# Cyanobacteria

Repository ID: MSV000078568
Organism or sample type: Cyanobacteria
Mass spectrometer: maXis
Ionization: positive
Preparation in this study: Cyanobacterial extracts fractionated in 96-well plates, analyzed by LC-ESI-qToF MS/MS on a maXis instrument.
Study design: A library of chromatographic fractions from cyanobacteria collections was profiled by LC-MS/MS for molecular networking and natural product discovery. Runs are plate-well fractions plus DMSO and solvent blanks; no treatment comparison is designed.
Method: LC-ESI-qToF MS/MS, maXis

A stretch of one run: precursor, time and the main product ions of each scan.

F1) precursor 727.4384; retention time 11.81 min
105.077:42 191.110:42 226.954:75 254.075:45 302.173:40 357.230:40 362.925:50 430.905:38 447.926:38 486.915:46 685.435:100 686.434:65 724.512:80 725.680:49

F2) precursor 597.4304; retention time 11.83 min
158.966:6 226.953:39 227.961:5 282.318:7 319.155:5 347.161:5 362.929:21 430.912:12 431.916:6 526.282:7 559.360:5 566.888:6 595.381:100 595.657:5

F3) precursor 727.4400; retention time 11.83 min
129.990:14 226.956:34 227.958:14 265.966:16 311.006:16 362.929:23 384.019:14 441.254:15 488.878:14 617.304:14 634.882:14 685.434:100 685.582:14 686.441:52

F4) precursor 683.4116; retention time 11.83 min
90.974:44 129.995:44 158.965:77 172.975:37 215.092:37 226.952:81 245.062:40 398.990:56 414.952:49 479.803:41 613.341:100 614.348:43 641.468:40 680.478:44

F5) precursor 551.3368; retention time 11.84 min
156.096:23 158.969:41 173.082:22 207.175:22 226.952:38 284.295:29 298.315:19 321.168:20 422.278:21 481.257:100 482.275:27 503.250:25 508.535:30 542.335:21

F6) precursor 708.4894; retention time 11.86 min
158.959:14 363.172:14 376.233:13 439.205:37 440.211:24 495.267:100 495.348:13 496.268:44 497.271:13 551.334:66 552.341:41 607.391:30 663.458:77 664.458:28

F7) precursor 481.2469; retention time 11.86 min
108.081:20 155.183:16 166.088:19 186.091:17 189.089:17 205.087:100 206.088:18 226.953:17 265.985:18 269.172:17 312.083:16 441.301:33 442.302:18 479.257:20

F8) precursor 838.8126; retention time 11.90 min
135.124:8 159.006:8 173.121:100 174.123:17 178.207:9 227.009:64 228.013:9 363.018:20 431.021:14 499.027:11 567.027:21 635.032:15 703.038:14 771.039:11

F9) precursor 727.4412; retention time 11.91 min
685.608:100 686.610:46 687.613:10

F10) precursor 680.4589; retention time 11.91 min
383.239:8 439.312:25 440.316:11 495.390:100 496.392:34 497.396:8 551.466:38 552.470:18 553.471:7 607.543:13 608.556:9 663.618:100 664.623:35 665.632:14

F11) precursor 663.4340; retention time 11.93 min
227.010:18 266.037:6 363.016:7 383.237:23 384.238:7 431.018:7 439.315:75 440.319:14 495.391:100 496.394:30 551.465:17 552.470:11 607.543:62 608.550:34

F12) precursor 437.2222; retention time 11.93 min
135.099:82 165.051:74 184.934:75 221.188:57 265.237:74 304.808:56 351.284:79 370.296:60 419.480:60 434.243:69 434.387:100 434.878:82 435.368:69
